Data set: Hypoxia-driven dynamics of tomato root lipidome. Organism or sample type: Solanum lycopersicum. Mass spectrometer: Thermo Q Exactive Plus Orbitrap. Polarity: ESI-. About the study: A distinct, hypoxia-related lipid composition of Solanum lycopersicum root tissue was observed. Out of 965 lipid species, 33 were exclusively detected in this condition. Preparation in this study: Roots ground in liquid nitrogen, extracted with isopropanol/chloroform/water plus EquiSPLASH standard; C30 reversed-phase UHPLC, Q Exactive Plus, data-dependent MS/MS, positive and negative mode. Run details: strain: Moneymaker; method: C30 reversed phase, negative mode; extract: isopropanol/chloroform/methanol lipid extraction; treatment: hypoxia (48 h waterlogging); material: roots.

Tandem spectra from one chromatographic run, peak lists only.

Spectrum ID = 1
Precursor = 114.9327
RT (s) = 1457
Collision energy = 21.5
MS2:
68.9942/68
71.0488/5
97.9299/11
99.9244/44
110.0541/4
114.9327/100
$$$$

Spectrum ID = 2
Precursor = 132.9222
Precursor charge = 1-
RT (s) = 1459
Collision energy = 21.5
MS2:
100.9320/6
115.9193/100
132.9220/19
$$$$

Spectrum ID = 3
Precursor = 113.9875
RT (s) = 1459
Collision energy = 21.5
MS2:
57.0329/4
59.0486/5
68.9942/98
69.9976/100
97.9297/4
113.9875/18
$$$$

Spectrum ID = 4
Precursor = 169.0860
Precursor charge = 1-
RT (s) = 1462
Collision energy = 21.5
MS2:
71.0486/7
125.0592/5
125.0958/100
144.8343/4
160.0879/4
169.0859/30
$$$$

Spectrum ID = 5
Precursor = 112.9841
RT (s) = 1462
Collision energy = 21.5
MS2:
68.9942/100
112.9842/10
$$$$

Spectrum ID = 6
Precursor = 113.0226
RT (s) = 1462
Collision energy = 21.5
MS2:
68.9942/100
$$$$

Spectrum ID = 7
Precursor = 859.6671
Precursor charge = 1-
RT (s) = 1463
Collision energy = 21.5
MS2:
77.6913/32
97.2656/89
150.6497/39
170.5395/40
188.3561/46
214.3541/36
219.2316/100
232.2420/37
307.4086/41
755.3785/41
$$$$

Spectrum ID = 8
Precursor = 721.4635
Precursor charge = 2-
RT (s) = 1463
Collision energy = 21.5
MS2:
152.9945/9
277.2173/67
278.2189/8
279.2329/100
280.2378/12
413.2083/40
415.2257/24
721.4592/11
1163.6964/8
1164.6863/9
$$$$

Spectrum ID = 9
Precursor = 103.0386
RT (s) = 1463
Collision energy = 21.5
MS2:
57.0331/100
59.0487/25
62.8858/10
103.0382/30
$$$$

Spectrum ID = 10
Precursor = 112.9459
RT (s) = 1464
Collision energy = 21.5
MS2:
68.9942/100
$$$$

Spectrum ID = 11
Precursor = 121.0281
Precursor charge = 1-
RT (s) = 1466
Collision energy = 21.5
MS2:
70.8281/11
73.3406/2
86.0761/2
121.0281/100
$$$$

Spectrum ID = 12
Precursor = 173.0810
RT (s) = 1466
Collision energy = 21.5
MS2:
111.0800/44
127.1109/7
173.0809/100
$$$$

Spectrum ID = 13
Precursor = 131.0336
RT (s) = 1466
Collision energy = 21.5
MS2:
51.9681/18
85.0645/41
87.0436/100
99.9242/50
113.9248/67
131.0341/24
$$$$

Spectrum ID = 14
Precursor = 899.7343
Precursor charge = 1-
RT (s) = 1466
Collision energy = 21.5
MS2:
99.9732/5
295.8617/3
347.8075/3
371.8072/3
373.0439/3
436.1274/3
715.7418/3
899.7344/100
$$$$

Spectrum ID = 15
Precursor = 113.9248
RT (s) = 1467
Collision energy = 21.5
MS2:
59.0486/3
68.9942/100
69.9975/89
97.9298/3
113.9248/35
$$$$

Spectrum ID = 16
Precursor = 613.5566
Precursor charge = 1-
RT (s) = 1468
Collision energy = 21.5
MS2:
180.7976/3
246.8575/3
289.2467/3
567.5823/4
569.5641/7
613.5563/100
$$$$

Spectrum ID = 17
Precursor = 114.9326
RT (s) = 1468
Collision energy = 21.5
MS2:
68.9942/56
97.9299/7
99.9244/43
114.9327/100
$$$$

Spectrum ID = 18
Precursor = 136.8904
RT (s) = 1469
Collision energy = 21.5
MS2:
93.0329/10
93.0443/6
136.8905/100
$$$$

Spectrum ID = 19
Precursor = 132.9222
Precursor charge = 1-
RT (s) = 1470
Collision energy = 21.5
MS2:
100.9320/6
115.9193/100
116.9194/6
132.9222/20
$$$$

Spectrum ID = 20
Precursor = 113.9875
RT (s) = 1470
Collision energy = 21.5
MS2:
57.0330/3
59.0486/3
68.9942/100
69.9976/89
97.9298/7
113.9877/20
$$$$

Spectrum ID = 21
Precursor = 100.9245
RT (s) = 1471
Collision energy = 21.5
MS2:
71.0467/11
71.0509/5
100.9245/100
$$$$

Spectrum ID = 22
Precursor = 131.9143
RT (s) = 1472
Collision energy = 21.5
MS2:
68.3132/2
70.3857/17
93.2933/2
99.9241/11
100.9320/6
110.3245/3
115.9193/100
$$$$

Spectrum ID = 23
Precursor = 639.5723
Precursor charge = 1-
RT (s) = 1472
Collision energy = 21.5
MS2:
66.0514/2
71.0619/2
71.0652/6
88.9944/2
141.0069/2
339.8980/2
386.6531/2
595.5802/8
639.5726/100
$$$$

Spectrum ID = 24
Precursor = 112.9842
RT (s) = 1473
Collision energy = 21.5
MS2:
68.9942/100
112.9842/9
$$$$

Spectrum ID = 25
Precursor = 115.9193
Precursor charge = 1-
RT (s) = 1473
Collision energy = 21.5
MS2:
99.9243/13
115.9193/100
$$$$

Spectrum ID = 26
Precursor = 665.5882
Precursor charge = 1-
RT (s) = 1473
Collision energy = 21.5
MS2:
70.8873/1
73.9515/1
73.9562/6
621.5981/6
665.5878/100
$$$$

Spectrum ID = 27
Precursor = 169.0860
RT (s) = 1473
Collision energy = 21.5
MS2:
71.0485/6
83.0485/5
125.0244/4
125.0592/9
125.0958/100
169.0857/35
$$$$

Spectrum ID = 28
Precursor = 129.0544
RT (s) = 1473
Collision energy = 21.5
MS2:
55.0042/22
56.0970/25
71.1937/100
71.1976/64
85.0284/45
95.1394/24
99.8184/23
111.2057/25
126.4770/27
$$$$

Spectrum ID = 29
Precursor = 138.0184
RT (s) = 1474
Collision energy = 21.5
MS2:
70.9246/21
70.9285/9
108.0204/8
138.0183/100
$$$$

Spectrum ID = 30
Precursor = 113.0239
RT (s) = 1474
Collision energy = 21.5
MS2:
68.9942/100
$$$$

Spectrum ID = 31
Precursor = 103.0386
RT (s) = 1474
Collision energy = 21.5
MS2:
57.0330/100
59.0487/32
103.0387/40
$$$$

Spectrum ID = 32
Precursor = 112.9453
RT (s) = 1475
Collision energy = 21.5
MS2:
68.9942/100
$$$$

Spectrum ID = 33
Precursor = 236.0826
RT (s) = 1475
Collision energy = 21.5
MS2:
91.9300/35
103.9187/23
135.9928/19
174.0090/25
175.2067/16
176.0239/81
178.0398/100
203.9412/35
204.9407/36
236.0824/26
$$$$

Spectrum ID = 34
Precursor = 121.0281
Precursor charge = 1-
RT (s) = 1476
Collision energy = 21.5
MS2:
62.0779/2
116.9723/2
121.0281/100
$$$$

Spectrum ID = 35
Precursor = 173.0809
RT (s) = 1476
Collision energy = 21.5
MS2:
111.0802/56
129.8779/9
130.8640/6
173.0809/100
$$$$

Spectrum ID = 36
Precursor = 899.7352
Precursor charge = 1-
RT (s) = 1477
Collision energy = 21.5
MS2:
71.0486/10
99.9735/6
123.1033/3
132.1513/3
154.1281/3
430.4304/3
899.7348/100
$$$$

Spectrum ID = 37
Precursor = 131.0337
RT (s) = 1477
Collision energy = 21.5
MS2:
85.0645/38
87.0437/80
99.9243/65
113.9249/100
131.0335/32
$$$$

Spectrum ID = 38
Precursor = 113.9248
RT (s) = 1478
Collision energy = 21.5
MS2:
68.9942/100
69.9976/84
70.8870/7
70.8912/4
97.9301/4
113.9248/58
$$$$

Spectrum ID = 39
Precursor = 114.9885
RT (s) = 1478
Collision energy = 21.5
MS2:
68.9942/59
97.9299/13
99.9243/100
114.9884/8
$$$$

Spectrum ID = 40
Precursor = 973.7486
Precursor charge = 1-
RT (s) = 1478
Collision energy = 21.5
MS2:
226.2768/2
255.2327/44
269.2484/21
391.2265/4
571.6868/2
620.5366/2
973.7477/100
$$$$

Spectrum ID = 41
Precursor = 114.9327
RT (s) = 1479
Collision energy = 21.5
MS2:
67.0017/3
68.9942/55
97.9299/9
99.9243/51
114.9327/100
$$$$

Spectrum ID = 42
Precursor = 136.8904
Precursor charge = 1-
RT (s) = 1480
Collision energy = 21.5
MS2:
93.0329/6
93.0444/6
136.8905/100
$$$$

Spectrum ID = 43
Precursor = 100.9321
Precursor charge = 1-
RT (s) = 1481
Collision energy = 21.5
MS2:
70.9068/8
100.9321/100
$$$$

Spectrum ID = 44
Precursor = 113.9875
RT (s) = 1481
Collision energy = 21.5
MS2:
59.0486/4
68.9942/100
69.9976/87
97.9296/7
113.9876/18
$$$$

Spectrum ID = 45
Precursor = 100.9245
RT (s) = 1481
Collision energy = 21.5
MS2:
99.9243/35
100.9245/37
100.9321/100
100.9442/17
$$$$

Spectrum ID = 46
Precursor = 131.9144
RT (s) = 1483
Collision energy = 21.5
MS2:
67.9351/2
67.9659/2
70.9819/14
84.0629/3
99.9243/9
100.9321/6
101.0866/3
115.9193/100
122.8488/3
$$$$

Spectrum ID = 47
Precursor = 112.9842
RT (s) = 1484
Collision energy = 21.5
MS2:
68.9942/100
112.9842/10
$$$$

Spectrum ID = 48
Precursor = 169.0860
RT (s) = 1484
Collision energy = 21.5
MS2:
71.0485/5
83.0481/5
86.9826/4
96.9590/4
125.0958/100
145.9582/4
169.0859/33
$$$$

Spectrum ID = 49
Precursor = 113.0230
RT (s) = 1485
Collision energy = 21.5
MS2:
68.9942/100
$$$$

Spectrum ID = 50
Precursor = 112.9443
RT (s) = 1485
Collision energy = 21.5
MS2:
68.9942/100
$$$$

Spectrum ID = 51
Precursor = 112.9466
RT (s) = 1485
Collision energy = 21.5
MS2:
68.9942/100
$$$$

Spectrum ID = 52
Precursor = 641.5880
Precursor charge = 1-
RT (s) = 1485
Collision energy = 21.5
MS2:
73.9007/4
90.0406/4
199.0272/4
535.4335/4
597.5980/14
641.5881/100
$$$$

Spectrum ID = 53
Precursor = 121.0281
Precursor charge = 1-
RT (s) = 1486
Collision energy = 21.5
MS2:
61.0874/2
71.8785/2
121.0282/100
$$$$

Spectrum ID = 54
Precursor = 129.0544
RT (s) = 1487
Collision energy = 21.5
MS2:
52.0582/30
65.0004/29
69.0554/32
81.9819/34
85.0279/100
129.0544/59
$$$$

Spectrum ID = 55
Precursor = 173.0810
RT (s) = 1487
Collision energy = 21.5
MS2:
87.9392/6
88.1099/6
99.9248/7
111.0803/54
119.1402/7
129.8784/9
173.0811/100
$$$$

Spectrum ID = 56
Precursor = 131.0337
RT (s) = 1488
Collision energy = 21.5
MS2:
85.0641/31
87.0434/55
99.9242/38
113.9246/100
119.1237/18
131.0332/43
$$$$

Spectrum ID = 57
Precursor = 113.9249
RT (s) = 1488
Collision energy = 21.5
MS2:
59.0486/5
68.9942/100
69.9976/99
97.9298/6
113.9249/59
$$$$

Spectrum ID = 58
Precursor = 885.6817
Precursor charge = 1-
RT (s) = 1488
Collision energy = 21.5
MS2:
265.2927/82
292.0442/82
563.5078/100
735.6351/91
$$$$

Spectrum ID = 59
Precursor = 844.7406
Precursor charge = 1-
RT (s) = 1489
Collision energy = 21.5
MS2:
176.8691/7
196.1874/6
277.2171/100
289.8611/7
291.2226/7
348.7390/6
470.3895/7
472.1147/6
719.9391/7
$$$$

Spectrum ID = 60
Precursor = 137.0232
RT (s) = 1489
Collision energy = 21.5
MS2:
93.0332/100
93.0443/56
137.0231/88
$$$$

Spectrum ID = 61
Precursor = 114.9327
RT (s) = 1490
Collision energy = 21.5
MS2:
62.9560/4
68.9942/66
95.1139/4
97.9299/9
99.9243/51
112.9393/4
114.9327/100
$$$$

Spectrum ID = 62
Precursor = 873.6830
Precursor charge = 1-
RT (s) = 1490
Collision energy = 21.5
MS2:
275.1035/71
360.1283/88
427.8140/86
820.5130/100
$$$$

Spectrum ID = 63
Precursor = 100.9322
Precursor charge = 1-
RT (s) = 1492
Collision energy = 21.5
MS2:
70.9091/8
100.9321/100
$$$$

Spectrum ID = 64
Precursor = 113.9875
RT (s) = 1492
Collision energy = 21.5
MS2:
57.0327/3
58.9057/3
68.9942/100
69.9975/81
97.9298/5
113.9877/18
$$$$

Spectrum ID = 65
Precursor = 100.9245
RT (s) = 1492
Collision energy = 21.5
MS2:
87.0983/4
100.9246/100
$$$$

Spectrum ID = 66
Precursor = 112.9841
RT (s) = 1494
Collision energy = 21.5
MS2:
68.9942/100
112.9842/11
$$$$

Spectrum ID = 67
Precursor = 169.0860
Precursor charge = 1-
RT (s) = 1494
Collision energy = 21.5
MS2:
71.0489/5
97.0645/5
125.0592/6
125.0958/100
146.9883/4
164.0001/4
169.0858/35
$$$$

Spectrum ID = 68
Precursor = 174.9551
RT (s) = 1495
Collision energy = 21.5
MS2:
146.9600/100
174.9550/23
$$$$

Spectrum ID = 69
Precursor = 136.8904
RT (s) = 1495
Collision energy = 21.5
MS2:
70.9791/4
93.0331/19
93.0445/6
95.8957/3
136.8904/100
$$$$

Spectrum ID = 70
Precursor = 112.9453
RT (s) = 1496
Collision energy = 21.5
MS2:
68.9942/100
$$$$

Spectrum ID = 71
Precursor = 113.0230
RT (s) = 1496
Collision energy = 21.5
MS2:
68.9942/100
$$$$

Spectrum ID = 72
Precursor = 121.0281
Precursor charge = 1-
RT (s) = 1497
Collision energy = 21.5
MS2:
64.9666/2
70.1940/22
82.9643/2
110.3958/2
121.0281/100
$$$$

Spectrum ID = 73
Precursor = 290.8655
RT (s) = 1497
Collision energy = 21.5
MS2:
51.0665/4
123.9608/4
140.9820/3
164.8886/11
194.7651/4
218.8321/4
258.8753/100
$$$$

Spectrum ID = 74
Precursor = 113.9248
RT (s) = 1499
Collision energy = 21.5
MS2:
57.0328/2
59.0484/3
68.9942/100
69.9975/100
79.9469/2
97.9298/7
113.9248/52
$$$$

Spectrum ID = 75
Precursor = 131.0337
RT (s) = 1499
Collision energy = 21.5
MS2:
85.0644/17
87.0437/58
98.0299/12
99.9241/45
99.9824/13
113.9247/100
131.0334/23
$$$$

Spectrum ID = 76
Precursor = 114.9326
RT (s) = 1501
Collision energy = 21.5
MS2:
68.9942/64
71.0485/5
94.0230/4
97.9299/8
99.9244/36
114.9326/100
$$$$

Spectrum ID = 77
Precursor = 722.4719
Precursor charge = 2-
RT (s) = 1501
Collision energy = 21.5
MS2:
152.9947/6
277.2170/21
279.2328/100
280.2361/11
413.2100/13
415.2253/28
591.3552/8
722.4709/11
1165.7050/13
1166.7051/5
$$$$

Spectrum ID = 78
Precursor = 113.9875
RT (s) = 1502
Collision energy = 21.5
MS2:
68.9942/100
69.9975/75
70.0285/2
97.9300/3
113.9876/19
$$$$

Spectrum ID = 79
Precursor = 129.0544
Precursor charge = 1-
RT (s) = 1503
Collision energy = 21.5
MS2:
71.1968/100
77.1765/22
81.0301/19
85.0279/50
90.5438/19
$$$$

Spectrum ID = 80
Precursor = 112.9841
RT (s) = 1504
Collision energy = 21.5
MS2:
68.9942/100
112.9842/10
$$$$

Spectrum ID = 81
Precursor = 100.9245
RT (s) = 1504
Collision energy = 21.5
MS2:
99.9243/35
100.9245/48
100.9321/100
100.9445/22
$$$$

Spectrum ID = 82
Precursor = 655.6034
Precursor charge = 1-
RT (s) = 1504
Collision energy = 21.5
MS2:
72.0073/2
106.0740/2
200.1613/2
448.1966/2
453.8201/2
565.0159/3
611.6127/5
621.2714/3
627.8412/3
655.6028/100
$$$$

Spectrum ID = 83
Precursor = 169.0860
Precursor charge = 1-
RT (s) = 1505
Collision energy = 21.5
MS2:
55.9808/4
71.0486/7
105.8652/4
125.0591/5
125.0958/100
169.0859/32
$$$$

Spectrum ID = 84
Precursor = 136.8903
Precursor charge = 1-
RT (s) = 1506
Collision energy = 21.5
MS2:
93.0329/7
93.0441/3
136.8905/100
$$$$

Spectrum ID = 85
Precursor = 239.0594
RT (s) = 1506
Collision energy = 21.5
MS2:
146.0564/3
195.1375/14
206.9418/6
223.0278/100
239.0628/3
$$$$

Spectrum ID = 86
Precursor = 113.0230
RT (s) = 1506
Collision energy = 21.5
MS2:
68.9942/100
$$$$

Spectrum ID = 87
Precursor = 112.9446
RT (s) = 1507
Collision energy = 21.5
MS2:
68.9942/100
$$$$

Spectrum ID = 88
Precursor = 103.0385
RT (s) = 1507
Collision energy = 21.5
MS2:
57.0331/100
59.0486/30
75.0068/11
103.0385/22
$$$$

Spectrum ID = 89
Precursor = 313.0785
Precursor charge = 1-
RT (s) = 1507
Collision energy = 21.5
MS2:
62.9868/5
75.0073/12
91.0205/100
297.0484/7
$$$$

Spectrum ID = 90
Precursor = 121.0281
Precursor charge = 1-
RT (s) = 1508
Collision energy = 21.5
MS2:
55.1244/2
61.4656/2
62.9417/2
68.9713/72
91.4723/2
97.2668/5
121.0281/100
$$$$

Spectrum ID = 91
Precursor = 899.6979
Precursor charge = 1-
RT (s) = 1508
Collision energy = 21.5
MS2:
103.9793/79
105.8563/100
119.0653/73
129.1619/100
$$$$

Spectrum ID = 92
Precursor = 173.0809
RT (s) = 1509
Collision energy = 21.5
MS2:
59.0123/11
63.9250/6
111.0800/61
123.0881/7
173.0809/100
$$$$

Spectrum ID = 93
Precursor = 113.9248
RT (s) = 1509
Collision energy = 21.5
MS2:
59.0488/4
68.9942/100
69.9975/83
75.8759/3
81.9886/4
97.9299/5
113.9248/73
$$$$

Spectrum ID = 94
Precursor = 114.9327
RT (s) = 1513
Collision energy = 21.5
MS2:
68.9942/40
97.9298/13
99.9243/46
114.9326/100
$$$$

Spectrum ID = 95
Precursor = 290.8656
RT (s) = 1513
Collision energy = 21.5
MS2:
71.0156/13
71.0197/10
72.8797/5
125.9898/4
164.8891/9
212.8081/4
258.8756/100
$$$$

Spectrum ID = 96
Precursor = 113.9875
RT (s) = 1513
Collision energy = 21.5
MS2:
68.9942/100
69.9976/89
97.9297/7
113.9875/17
$$$$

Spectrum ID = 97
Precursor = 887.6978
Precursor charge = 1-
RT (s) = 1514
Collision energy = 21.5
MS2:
71.0876/100
121.0685/25
140.1802/17
338.0931/22
621.1865/20
653.5425/23
680.7924/20
$$$$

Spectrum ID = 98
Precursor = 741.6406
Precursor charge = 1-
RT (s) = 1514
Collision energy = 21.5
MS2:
148.0271/4
228.7939/4
254.9324/4
256.9023/5
324.8155/4
536.4760/4
591.9052/5
618.0972/4
741.6400/100
$$$$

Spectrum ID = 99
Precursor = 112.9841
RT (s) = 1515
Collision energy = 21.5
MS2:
68.9942/100
112.9842/10
$$$$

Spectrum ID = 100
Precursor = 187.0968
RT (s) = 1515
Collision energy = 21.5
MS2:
125.0958/54
142.8963/17
143.8975/15
158.8916/24
159.8928/27
161.9525/4
187.0967/100
$$$$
